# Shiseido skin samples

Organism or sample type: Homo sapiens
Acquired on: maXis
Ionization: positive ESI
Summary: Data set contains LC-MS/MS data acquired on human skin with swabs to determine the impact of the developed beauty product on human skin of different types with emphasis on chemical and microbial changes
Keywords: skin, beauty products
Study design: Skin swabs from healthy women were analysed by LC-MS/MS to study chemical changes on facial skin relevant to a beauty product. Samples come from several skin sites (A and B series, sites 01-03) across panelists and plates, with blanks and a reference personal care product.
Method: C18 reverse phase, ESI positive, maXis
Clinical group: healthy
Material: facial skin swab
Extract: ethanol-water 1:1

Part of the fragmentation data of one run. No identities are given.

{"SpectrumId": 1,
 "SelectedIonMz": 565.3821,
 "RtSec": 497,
 "mz_values": [563.424, 563.115, 563.037, 562.856, 562.351, 555.144, 543.416, 532.866, 532.372, 522.778, 504.164, 503.983, 391.016, 365.341, 365.304, 358.242, 339.347, 333.187, 310.301, 284.801, 240.843, 233.170, 151.094, 133.091, 117.088, 89.058],
 "intensity_values": [27, 24, 66, 100, 35, 35, 25, 43, 39, 22, 5, 25, 16, 19, 27, 62, 35, 27, 25, 8, 6, 26, 40, 44, 13, 39]}

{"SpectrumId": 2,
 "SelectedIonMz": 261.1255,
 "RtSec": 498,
 "mz_values": [261.129, 256.890, 238.880, 237.878, 236.878, 213.876],
 "intensity_values": [100, 5, 6, 10, 7, 6]}

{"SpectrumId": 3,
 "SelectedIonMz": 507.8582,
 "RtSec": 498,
 "mz_values": [507.862, 499.846, 499.355, 499.311, 445.275, 443.017, 437.223, 419.215, 391.180, 382.713, 379.170, 374.222, 373.736, 373.210, 358.819, 344.259, 331.174, 297.326, 221.133, 181.187, 177.113, 161.113, 151.107, 133.082, 113.134, 89.066],
 "intensity_values": [100, 59, 80, 46, 30, 28, 41, 41, 30, 29, 28, 50, 32, 64, 31, 35, 33, 28, 53, 33, 58, 34, 40, 32, 74, 41]}

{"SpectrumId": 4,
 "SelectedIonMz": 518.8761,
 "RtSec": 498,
 "mz_values": [517.303, 499.354, 498.491, 483.739, 482.947, 481.295, 471.189, 469.339, 459.264, 429.395, 421.231, 415.255, 350.232, 341.337, 297.314, 295.067, 271.219, 265.178, 255.006, 241.881, 239.146, 232.178, 177.111, 169.201, 166.089, 134.087, 133.084, 89.060],
 "intensity_values": [15, 35, 34, 28, 26, 26, 31, 20, 30, 29, 25, 23, 28, 19, 43, 31, 32, 26, 28, 32, 63, 28, 30, 34, 55, 46, 100, 54]}

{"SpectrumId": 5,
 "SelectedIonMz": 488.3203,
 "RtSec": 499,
 "mz_values": [486.112, 481.341, 481.271, 478.344, 472.706, 437.230, 424.728, 421.232, 393.195, 381.797, 377.206, 359.239, 333.200, 327.206, 303.814, 221.138, 220.133, 188.078, 166.091, 133.085, 131.062, 127.145, 97.101, 89.085, 89.057, 87.062, 85.099, 80.952],
 "intensity_values": [48, 54, 64, 47, 37, 40, 34, 36, 43, 37, 40, 45, 35, 48, 74, 73, 61, 37, 100, 58, 37, 35, 40, 63, 96, 59, 40, 55]}

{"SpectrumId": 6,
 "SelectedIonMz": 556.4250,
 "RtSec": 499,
 "mz_values": [554.864, 554.380, 553.893, 553.418, 517.417, 501.419, 458.283, 435.672, 419.097, 384.720, 358.836, 352.798, 342.777, 308.225, 297.900, 279.225, 260.235, 231.216, 222.906, 219.072, 218.197, 196.129, 184.887, 135.138, 83.078],
 "intensity_values": [77, 56, 100, 24, 31, 33, 62, 31, 35, 49, 44, 16, 46, 97, 27, 50, 36, 37, 49, 52, 61, 98, 41, 65, 66]}

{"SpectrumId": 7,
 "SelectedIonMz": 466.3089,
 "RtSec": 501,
 "mz_values": [466.313, 447.378, 445.431, 440.190, 422.395, 421.781, 407.074, 402.174, 393.201, 392.994, 365.288, 341.228, 329.697, 320.798, 263.225, 239.140, 230.029, 195.124, 162.932],
 "intensity_values": [100, 7, 10, 2, 5, 9, 11, 7, 7, 2, 5, 8, 14, 1, 10, 7, 3, 9, 2]}

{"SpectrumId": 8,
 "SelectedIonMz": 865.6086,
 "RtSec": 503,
 "mz_values": [865.618, 862.687, 861.181, 849.014, 847.760, 845.409, 824.615, 796.499, 735.982, 708.449, 697.226, 694.587, 682.562, 663.969, 651.805, 612.406, 482.710, 442.202, 425.305, 385.771, 360.307, 353.211, 342.766, 291.263, 248.219, 243.121, 199.121, 150.977],
 "intensity_values": [100, 1, 1, 2, 1, 3, 2, 1, 2, 2, 1, 1, 2, 2, 2, 2, 2, 2, 3, 1, 2, 2, 1, 1, 2, 2, 2, 3]}

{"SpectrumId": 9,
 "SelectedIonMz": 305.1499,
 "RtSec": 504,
 "mz_values": [305.154, 303.142, 281.890, 279.916, 263.892, 256.913, 243.742, 216.884, 131.030, 130.952],
 "intensity_values": [100, 10, 14, 12, 15, 12, 3, 3, 3, 17]}

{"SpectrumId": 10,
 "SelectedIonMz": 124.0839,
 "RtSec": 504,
 "mz_values": [124.087, 122.025, 83.061],
 "intensity_values": [100, 3, 4]}

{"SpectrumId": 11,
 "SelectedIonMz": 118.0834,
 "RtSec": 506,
 "mz_values": [118.085, 100.076],
 "intensity_values": [100, 28]}

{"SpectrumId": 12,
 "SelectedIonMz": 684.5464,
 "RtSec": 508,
 "mz_values": [682.906, 682.456, 680.822, 667.526, 649.927, 623.415, 599.306, 568.379, 547.342, 543.384, 531.695, 527.271, 519.302, 482.752, 415.246, 414.903, 358.822, 329.221, 326.800, 178.115, 177.109, 171.134, 133.079, 107.965, 97.101],
 "intensity_values": [72, 64, 20, 24, 65, 43, 40, 83, 54, 49, 43, 37, 28, 55, 46, 81, 59, 42, 47, 77, 100, 50, 26, 66, 71]}

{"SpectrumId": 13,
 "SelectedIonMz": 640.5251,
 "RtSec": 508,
 "mz_values": [640.534, 638.427, 625.507, 624.532, 624.499, 623.508, 583.019, 564.412, 498.834, 481.266, 450.158, 429.785, 398.870, 394.357, 386.937, 372.235, 367.359, 342.339, 326.052, 309.278, 297.310, 258.136, 189.135, 148.095, 133.084, 121.098, 109.103, 97.067],
 "intensity_values": [100, 4, 7, 10, 8, 35, 6, 4, 5, 8, 5, 7, 4, 8, 4, 3, 7, 4, 7, 4, 6, 7, 11, 9, 9, 8, 6, 5]}

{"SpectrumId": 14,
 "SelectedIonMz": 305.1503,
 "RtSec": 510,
 "mz_values": [289.017, 288.127, 285.281, 282.898, 281.902, 279.969, 257.897, 246.895, 245.876, 242.849, 210.092],
 "intensity_values": [91, 100, 93, 69, 60, 18, 50, 76, 63, 90, 72]}

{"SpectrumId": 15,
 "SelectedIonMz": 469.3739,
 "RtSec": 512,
 "mz_values": [467.746, 467.564, 467.346, 452.231, 451.364, 435.729, 432.936, 430.740, 354.894, 343.318, 334.223, 287.817, 268.972, 191.134, 190.898],
 "intensity_values": [21, 49, 58, 45, 90, 74, 83, 65, 99, 63, 69, 100, 92, 74, 63]}

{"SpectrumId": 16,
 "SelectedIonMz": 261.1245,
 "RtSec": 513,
 "mz_values": [261.128, 258.891, 254.915, 239.882, 236.895, 202.097, 201.082, 184.888, 184.094, 183.100, 156.973],
 "intensity_values": [100, 3, 7, 3, 6, 10, 6, 10, 6, 7, 6]}

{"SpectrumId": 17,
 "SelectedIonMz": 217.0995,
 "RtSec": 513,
 "mz_values": [217.103, 191.089, 149.078],
 "intensity_values": [100, 11, 3]}

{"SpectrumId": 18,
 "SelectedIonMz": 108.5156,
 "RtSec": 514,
 "mz_values": [108.055],
 "intensity_values": [100]}

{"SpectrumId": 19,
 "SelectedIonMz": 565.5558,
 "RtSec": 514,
 "mz_values": [565.560, 563.475, 563.444, 562.456, 537.453, 512.678, 498.707, 487.333, 450.718, 416.970, 393.205, 392.764, 378.122, 375.210, 327.336, 327.225, 311.315, 310.313, 300.318, 283.281, 282.276, 281.291, 267.213, 239.168, 227.241, 209.047, 208.913, 184.888],
 "intensity_values": [100, 13, 10, 11, 6, 5, 7, 8, 9, 4, 13, 8, 8, 4, 10, 7, 28, 48, 9, 25, 65, 7, 6, 7, 9, 10, 15, 6]}

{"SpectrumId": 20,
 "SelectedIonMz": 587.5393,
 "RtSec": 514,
 "mz_values": [585.472, 585.043, 542.705, 542.638, 539.501, 520.811, 494.893, 466.699, 442.747, 427.860, 416.711, 403.756, 381.351, 352.832, 349.225, 339.283, 324.330, 245.110, 236.077, 227.122, 191.180],
 "intensity_values": [39, 100, 27, 53, 28, 51, 40, 35, 52, 19, 21, 35, 56, 66, 42, 59, 61, 44, 24, 64, 56]}

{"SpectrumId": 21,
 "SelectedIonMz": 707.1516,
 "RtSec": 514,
 "mz_values": [705.442, 697.547, 691.575, 688.765, 537.012, 445.133, 374.124, 373.101, 372.099, 371.101, 359.030, 358.043, 344.995, 333.199, 322.078, 309.310, 301.147, 299.055, 276.155, 271.257, 231.144, 223.129, 223.066, 211.009, 210.012, 177.115, 175.133, 135.122],
 "intensity_values": [79, 55, 66, 68, 71, 82, 57, 61, 66, 97, 89, 72, 71, 73, 57, 67, 68, 83, 88, 58, 100, 75, 73, 70, 61, 79, 54, 79]}

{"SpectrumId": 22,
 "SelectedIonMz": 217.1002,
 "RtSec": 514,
 "mz_values": [174.101],
 "intensity_values": [100]}

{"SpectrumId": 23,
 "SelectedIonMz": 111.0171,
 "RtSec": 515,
 "mz_values": [109.515, 109.251, 108.774, 108.585, 108.516, 100.694, 100.559, 100.508, 99.511, 90.506, 88.272],
 "intensity_values": [32, 5, 8, 6, 69, 4, 5, 15, 100, 14, 3]}

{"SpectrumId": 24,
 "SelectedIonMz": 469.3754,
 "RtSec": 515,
 "mz_values": [436.364, 435.369, 431.250, 427.342, 425.334, 422.787, 410.187, 400.804, 362.842, 326.308, 280.857, 272.244, 270.234, 255.236, 247.169, 175.032, 167.161, 162.906, 158.964, 131.067, 123.118],
 "intensity_values": [58, 85, 50, 30, 32, 43, 41, 53, 86, 52, 35, 39, 100, 59, 79, 76, 69, 44, 60, 20, 89]}

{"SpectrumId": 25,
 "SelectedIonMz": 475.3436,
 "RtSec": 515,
 "mz_values": [473.338, 352.762, 342.773, 306.835, 269.877, 261.184, 177.913],
 "intensity_values": [96, 100, 79, 73, 72, 67, 100]}

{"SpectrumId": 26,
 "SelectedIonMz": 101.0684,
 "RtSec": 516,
 "mz_values": [101.092, 101.071],
 "intensity_values": [14, 100]}

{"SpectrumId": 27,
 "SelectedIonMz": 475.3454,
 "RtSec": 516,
 "mz_values": [473.342, 473.280, 470.811, 432.208, 424.959, 404.995, 335.250, 332.977, 308.806, 302.826, 295.908, 295.201, 269.215, 207.166, 190.895],
 "intensity_values": [63, 84, 47, 16, 58, 72, 63, 87, 59, 62, 100, 91, 80, 77, 44]}

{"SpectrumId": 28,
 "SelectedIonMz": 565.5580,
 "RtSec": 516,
 "mz_values": [565.565, 549.475, 531.085, 520.744, 478.154, 453.118, 450.770, 446.708, 443.838, 424.256, 381.346, 371.357, 365.132, 328.332, 327.337, 313.157, 311.315, 310.309, 309.327, 299.364, 299.303, 283.278, 282.278, 281.290, 233.080, 210.175, 190.019, 95.083],
 "intensity_values": [100, 4, 4, 4, 7, 4, 5, 4, 3, 4, 4, 4, 5, 5, 16, 5, 4, 77, 22, 5, 10, 11, 52, 14, 7, 6, 7, 6]}

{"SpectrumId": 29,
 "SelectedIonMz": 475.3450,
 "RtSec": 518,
 "mz_values": [475.350, 432.227, 425.725, 362.822, 223.115, 190.899, 133.037, 122.011],
 "intensity_values": [100, 10, 2, 8, 15, 11, 12, 16]}

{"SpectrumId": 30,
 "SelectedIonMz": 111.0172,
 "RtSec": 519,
 "mz_values": [109.053, 109.018, 108.011, 107.019, 97.954],
 "intensity_values": [27, 100, 65, 59, 59]}

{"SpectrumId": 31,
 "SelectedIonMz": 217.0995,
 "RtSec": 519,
 "mz_values": [217.101, 194.953, 80.942],
 "intensity_values": [100, 8, 11]}

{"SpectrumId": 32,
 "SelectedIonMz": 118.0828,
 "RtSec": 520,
 "mz_values": [118.086, 108.515, 106.016],
 "intensity_values": [100, 29, 17]}

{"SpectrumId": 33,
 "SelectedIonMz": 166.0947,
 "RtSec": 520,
 "mz_values": [166.097, 147.085, 125.082, 124.086, 107.065],
 "intensity_values": [100, 24, 33, 33, 28]}

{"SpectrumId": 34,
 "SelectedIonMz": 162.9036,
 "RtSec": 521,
 "mz_values": [162.904, 144.061, 124.039, 117.981],
 "intensity_values": [100, 23, 57, 47]}

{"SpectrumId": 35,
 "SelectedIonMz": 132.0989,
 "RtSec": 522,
 "mz_values": [132.101, 116.969, 115.961, 111.021, 106.017, 100.008, 87.102],
 "intensity_values": [100, 75, 91, 65, 73, 63, 65]}

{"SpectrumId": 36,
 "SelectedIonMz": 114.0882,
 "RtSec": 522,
 "mz_values": [114.108, 114.090, 113.695, 113.071],
 "intensity_values": [46, 100, 6, 25]}

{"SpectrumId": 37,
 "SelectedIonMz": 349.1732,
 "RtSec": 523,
 "mz_values": [308.171, 191.016, 180.868],
 "intensity_values": [29, 100, 12]}

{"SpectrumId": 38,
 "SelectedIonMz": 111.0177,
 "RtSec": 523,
 "mz_values": [101.006, 97.005, 92.944, 88.098, 88.010, 87.974],
 "intensity_values": [100, 28, 19, 17, 34, 39]}

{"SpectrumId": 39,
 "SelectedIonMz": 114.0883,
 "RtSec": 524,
 "mz_values": [114.091, 102.008],
 "intensity_values": [100, 6]}

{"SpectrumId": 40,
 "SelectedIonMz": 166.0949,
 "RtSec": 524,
 "mz_values": [166.096, 148.123, 125.076, 120.079, 109.071],
 "intensity_values": [100, 21, 29, 20, 21]}

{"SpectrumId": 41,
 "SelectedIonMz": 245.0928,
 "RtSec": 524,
 "mz_values": [203.129, 187.095, 179.979, 164.119, 145.057, 124.086, 107.965],
 "intensity_values": [83, 100, 85, 80, 64, 82, 65]}

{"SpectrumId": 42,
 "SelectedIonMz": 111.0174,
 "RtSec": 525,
 "mz_values": [88.001],
 "intensity_values": [100]}

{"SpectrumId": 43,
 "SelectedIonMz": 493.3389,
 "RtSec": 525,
 "mz_values": [491.417, 474.260, 467.837, 387.205, 364.816, 356.161, 339.144, 327.251, 318.768, 313.271, 310.215, 285.259, 233.001, 208.900, 190.899, 161.065, 157.121, 99.117, 90.973],
 "intensity_values": [47, 34, 47, 47, 45, 57, 46, 53, 76, 83, 53, 55, 66, 64, 95, 91, 38, 38, 100]}

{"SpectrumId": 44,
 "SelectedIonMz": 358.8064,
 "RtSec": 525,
 "mz_values": [357.269, 357.213, 341.356, 341.014, 317.174, 313.202, 303.097, 297.127, 222.856, 190.901, 184.888],
 "intensity_values": [29, 15, 5, 31, 26, 27, 16, 25, 17, 100, 22]}

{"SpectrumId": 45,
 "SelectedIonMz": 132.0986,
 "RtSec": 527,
 "mz_values": [132.100, 118.087, 117.957, 111.020],
 "intensity_values": [98, 38, 92, 100]}

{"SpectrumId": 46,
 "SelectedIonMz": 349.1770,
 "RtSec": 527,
 "mz_values": [349.182, 253.159, 151.100],
 "intensity_values": [100, 4, 11]}

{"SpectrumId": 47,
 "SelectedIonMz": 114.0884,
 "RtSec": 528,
 "mz_values": [114.092, 114.064],
 "intensity_values": [100, 25]}

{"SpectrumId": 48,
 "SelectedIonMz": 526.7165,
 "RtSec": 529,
 "mz_values": [405.446, 377.997, 353.847, 298.308, 265.022, 264.273, 256.066, 250.858, 208.910, 191.032, 190.898, 188.907, 142.936, 134.065, 83.088],
 "intensity_values": [4, 9, 17, 3, 12, 14, 12, 18, 32, 4, 100, 13, 28, 18, 16]}

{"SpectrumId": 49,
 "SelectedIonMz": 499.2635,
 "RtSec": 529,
 "mz_values": [497.388, 497.341, 496.256, 409.335, 367.332, 340.124, 333.827, 333.202, 324.242, 318.856, 303.819, 302.727, 286.815, 285.809, 284.810, 226.954, 222.865, 209.914, 191.063, 184.890, 173.006, 167.106, 107.967, 80.947],
 "intensity_values": [77, 45, 25, 8, 67, 50, 60, 46, 21, 33, 71, 51, 73, 40, 100, 54, 41, 37, 39, 45, 42, 58, 51, 57]}

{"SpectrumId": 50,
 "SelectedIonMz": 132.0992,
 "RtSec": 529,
 "mz_values": [132.101, 104.104, 101.008, 86.096],
 "intensity_values": [100, 8, 28, 53]}

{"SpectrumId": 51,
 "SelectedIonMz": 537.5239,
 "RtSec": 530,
 "mz_values": [535.470, 499.281, 490.861, 439.125, 435.244, 371.094, 363.008, 332.110, 322.793, 311.327, 308.256, 301.316, 300.314, 299.305, 284.894, 283.285, 282.316, 282.277, 281.354, 281.299, 258.068, 241.877, 229.064, 209.074, 200.858, 174.996],
 "intensity_values": [7, 6, 3, 3, 4, 3, 4, 4, 3, 2, 4, 4, 7, 19, 2, 13, 4, 100, 4, 31, 3, 4, 3, 4, 3, 3]}
